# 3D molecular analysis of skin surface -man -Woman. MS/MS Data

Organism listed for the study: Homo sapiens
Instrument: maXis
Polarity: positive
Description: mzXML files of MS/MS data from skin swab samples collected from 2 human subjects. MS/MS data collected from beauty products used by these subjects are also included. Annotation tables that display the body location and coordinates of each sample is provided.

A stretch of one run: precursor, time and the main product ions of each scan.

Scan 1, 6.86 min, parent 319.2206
{133.0885, 373} / {151.0937, 719} / {160.1357, 373} / {163.1466, 392} / {169.2009, 373}
{188.1319, 411} / {193.1217, 495} / {196.0645, 318} / {198.9424, 271} / {233.0703, 411}
{233.2010, 504} / {255.1825, 364} / {267.8914, 504} / {317.2313, 999}

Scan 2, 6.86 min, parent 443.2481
{117.9490, 485} / {148.9910, 390} / {309.2837, 409} / {325.3194, 362} / {351.2150, 476}
{378.6704, 390} / {383.1936, 923} / {385.1732, 999} / {387.6535, 466} / {392.2633, 409}
{409.3307, 381} / {429.0505, 343} / {440.8042, 352} / {441.2706, 904}

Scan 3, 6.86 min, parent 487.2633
{107.0844, 676} / {221.1437, 922} / {240.1046, 737} / {254.1567, 661} / {279.8193, 753}
{346.0754, 953} / {353.1754, 661} / {372.9759, 753} / {454.2890, 829} / {456.3188, 906}
{468.8384, 753} / {472.3786, 999} / {484.0374, 768} / {485.3203, 707}

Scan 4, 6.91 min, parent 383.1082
{248.0984, 797} / {257.0681, 494} / {257.1032, 561} / {271.1062, 528} / {291.0352, 460}
{291.1711, 438} / {320.1033, 539} / {322.2653, 629} / {353.6992, 460} / {366.3754, 449}
{380.8383, 561} / {381.2924, 999} / {381.3293, 931} / {381.3813, 830}

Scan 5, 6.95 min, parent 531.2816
{135.0032, 236} / {143.0917, 269} / {259.1302, 278} / {329.8723, 222} / {353.2763, 245}
{371.2612, 259} / {443.1387, 231} / {466.9184, 240} / {497.3195, 254} / {505.8010, 259}
{505.9532, 231} / {507.2567, 302} / {520.6427, 339} / {529.3555, 999}

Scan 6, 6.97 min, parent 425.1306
{147.1192, 962} / {149.1295, 722} / {174.7862, 925} / {207.0630, 999} / {230.1839, 722}
{270.7459, 814} / {291.1507, 796} / {293.2122, 796} / {320.9870, 851} / {385.1769, 740}
{385.3452, 851} / {422.2677, 888} / {423.1801, 759} / {423.3603, 777}

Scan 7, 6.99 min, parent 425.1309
{107.0803, 505} / {108.1063, 549} / {130.0978, 527} / {151.0948, 538} / {177.1198, 505}
{221.1348, 516} / {223.1459, 450} / {261.1878, 604} / {263.9806, 516} / {339.2088, 680}
{349.1997, 571} / {387.1873, 658} / {423.2654, 505} / {423.2751, 999}

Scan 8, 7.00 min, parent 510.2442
{85.8752, 495} / {164.1267, 478} / {209.1214, 486} / {311.2968, 973} / {312.3009, 999}
{327.2022, 716} / {371.4400, 469} / {381.1607, 460} / {430.3922, 769} / {454.3016, 557}
{471.1509, 478} / {476.3662, 416} / {508.4452, 425} / {508.5170, 433}

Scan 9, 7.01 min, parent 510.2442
{131.0688, 216} / {177.1144, 348} / {179.1171, 188} / {222.9883, 195} / {289.1877, 191}
{311.2940, 999} / {312.2984, 411} / {313.3053, 164} / {327.2000, 181} / {430.3893, 331}
{462.1572, 188} / {495.4039, 209} / {507.3430, 174} / {507.7857, 167}

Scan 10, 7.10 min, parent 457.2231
{149.0929, 745} / {239.1401, 745} / {245.1665, 999} / {309.6783, 793} / {311.1299, 682}
{327.1918, 666} / {359.0411, 951} / {415.2949, 682} / {435.2889, 698} / {438.3378, 682}
{439.0297, 698} / {454.7921, 777} / {455.3163, 698} / {455.4130, 713}

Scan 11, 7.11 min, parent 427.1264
{142.9365, 401} / {181.0506, 311} / {271.1747, 409} / {272.2540, 311} / {283.2652, 516}
{288.1596, 287} / {311.2971, 999} / {322.3073, 295} / {324.3374, 401} / {337.1590, 319}
{385.1768, 319} / {389.0100, 393} / {407.3477, 327} / {425.1429, 303}

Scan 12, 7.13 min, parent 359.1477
{92.0596, 706} / {121.0972, 671} / {199.0685, 655} / {227.1591, 810} / {239.1124, 999}
{251.1797, 706} / {259.0083, 982} / {267.2367, 810} / {295.2088, 655} / {301.1401, 775}
{315.2470, 878} / {317.2005, 723} / {341.2862, 655} / {357.2086, 895}

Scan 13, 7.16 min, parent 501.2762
{189.0912, 706} / {218.9855, 493} / {255.2365, 679} / {262.1278, 573} / {298.8412, 533}
{301.1265, 533} / {319.1354, 480} / {354.2757, 533} / {398.9050, 519} / {412.7359, 533}
{412.7925, 626} / {427.2961, 519} / {499.2926, 999} / {499.3836, 546}

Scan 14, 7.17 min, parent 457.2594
{132.0664, 749} / {144.0741, 874} / {150.8991, 474} / {166.9175, 624} / {177.1144, 450}
{183.2181, 437} / {209.0839, 487} / {265.2625, 437} / {270.2285, 674} / {302.1288, 512}
{352.3578, 999} / {368.0303, 425} / {442.8538, 649} / {455.4422, 699}

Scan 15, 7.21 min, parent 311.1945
{135.0448, 999} / {159.8964, 531} / {162.0984, 612} / {193.9910, 741} / {209.1040, 676}
{237.1654, 838} / {261.7123, 709} / {262.9855, 467} / {267.9694, 580} / {268.7943, 548}
{272.9803, 500} / {274.2939, 709} / {285.2752, 612} / {295.1133, 531}

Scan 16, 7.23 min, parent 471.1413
{134.0912, 588} / {135.0794, 646} / {142.9360, 617} / {144.0764, 691} / {168.9626, 808}
{209.9941, 588} / {226.2122, 646} / {240.9098, 764} / {263.2048, 632} / {277.3145, 940}
{403.0931, 764} / {436.2361, 573} / {436.3899, 588} / {469.3918, 999}

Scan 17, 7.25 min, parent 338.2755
{100.0731, 383} / {111.0813, 353} / {123.1138, 434} / {135.0100, 484} / {155.0242, 383}
{195.1846, 424} / {241.2404, 565} / {251.0598, 343} / {273.9312, 393} / {280.9920, 414}
{293.2152, 515} / {299.1610, 383} / {303.3100, 383} / {321.3117, 999}

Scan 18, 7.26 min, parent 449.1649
{205.1741, 193} / {206.0702, 98} / {215.1414, 150} / {252.9110, 98} / {340.7128, 135}
{368.2973, 92} / {369.3009, 999} / {370.3007, 469} / {371.3143, 116} / {390.9828, 144}
{414.2045, 123} / {416.2971, 95} / {443.7668, 104} / {446.3068, 123}

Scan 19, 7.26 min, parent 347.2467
{151.0971, 543} / {213.0390, 683} / {257.0454, 578} / {262.9079, 859} / {263.2468, 999}
{299.8946, 473} / {345.0761, 666} / {345.1500, 964} / {345.2301, 561}

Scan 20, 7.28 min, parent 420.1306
{98.0842, 803} / {133.0815, 999} / {135.1141, 767} / {177.1202, 963} / {206.1360, 838}
{311.1615, 767} / {330.9464, 767} / {333.1876, 660} / {338.3037, 785} / {378.3293, 803}
{381.2459, 838} / {398.2929, 838} / {415.8020, 982} / {418.3528, 660}

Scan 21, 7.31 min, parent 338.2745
{111.0813, 617} / {123.1183, 604} / {164.1496, 469} / {212.2062, 456} / {217.1428, 432}
{249.0804, 481} / {252.8890, 469} / {270.9683, 432} / {277.2143, 999} / {283.1681, 481}
{320.3239, 407} / {321.3184, 493} / {336.2534, 469} / {336.3008, 654}

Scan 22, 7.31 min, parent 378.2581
{142.9726, 979} / {179.0983, 901} / {200.1539, 960} / {260.9883, 822} / {277.2019, 587}
{283.8953, 568} / {296.7702, 901} / {311.1826, 627} / {354.2568, 999} / {358.9733, 196}
{372.2726, 509} / {375.8676, 607}

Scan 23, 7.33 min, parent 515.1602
{96.8582, 617} / {102.0679, 603} / {133.0884, 603} / {142.9357, 735} / {178.0506, 588}
{303.1467, 764} / {343.0092, 603} / {348.2631, 632} / {373.2564, 646} / {378.2134, 661}
{381.6853, 661} / {386.4435, 617} / {397.2715, 999} / {458.2933, 661}

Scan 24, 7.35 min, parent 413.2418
{134.9999, 495} / {191.0503, 539} / {219.0798, 407} / {264.8770, 548} / {307.1728, 478}
{308.1605, 407} / {341.7573, 380} / {353.2684, 999} / {354.2795, 371} / {373.2527, 336}
{395.2923, 371} / {411.1850, 354} / {411.2925, 380} / {411.3457, 716}

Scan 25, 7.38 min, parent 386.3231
{95.0879, 200} / {122.9793, 135} / {124.1208, 158} / {149.0542, 132} / {291.1440, 171}
{294.2628, 129} / {299.2096, 167} / {321.2451, 184} / {326.2642, 129} / {326.3217, 142}
{338.3421, 235} / {350.3387, 132} / {368.3856, 999} / {369.3901, 235}

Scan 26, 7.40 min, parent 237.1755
{93.0687, 999} / {123.0389, 81} / {135.1166, 903} / {137.1344, 580} / {140.9949, 451}
{151.0092, 709} / {151.0728, 242} / {172.0344, 451} / {191.1824, 532} / {195.1070, 838}
{217.0110, 677} / {219.2183, 451} / {228.9957, 677} / {235.1257, 500}

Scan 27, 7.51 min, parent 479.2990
{133.0864, 592} / {134.0903, 219} / {177.1117, 342} / {195.1181, 219} / {283.1734, 999}
{283.2670, 206} / {285.2856, 333} / {341.1946, 250} / {413.2335, 206} / {423.2250, 263}
{435.3650, 223} / {438.2757, 241} / {438.8008, 245} / {477.3310, 223}

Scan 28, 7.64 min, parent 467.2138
{177.1254, 488} / {233.1620, 534} / {246.8591, 568} / {287.2052, 465} / {305.9119, 568}
{315.2268, 545} / {342.2033, 522} / {355.9830, 556} / {409.2913, 647} / {420.2466, 556}
{450.4001, 511} / {464.2725, 545} / {465.2610, 511} / {465.3235, 999}

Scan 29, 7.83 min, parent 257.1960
{107.0887, 999} / {117.0875, 683} / {144.9261, 788} / {145.1250, 788} / {167.1493, 788}
{167.9634, 841} / {195.1712, 788} / {237.2241, 876}

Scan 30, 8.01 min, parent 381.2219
{101.0152, 741} / {121.0997, 948} / {142.9871, 569} / {169.0639, 603} / {177.0935, 569}
{258.1160, 689} / {267.3057, 637} / {290.9982, 827} / {338.1983, 637} / {338.9527, 620}
{344.2789, 999} / {355.3558, 930} / {379.2020, 603} / {379.2950, 948}
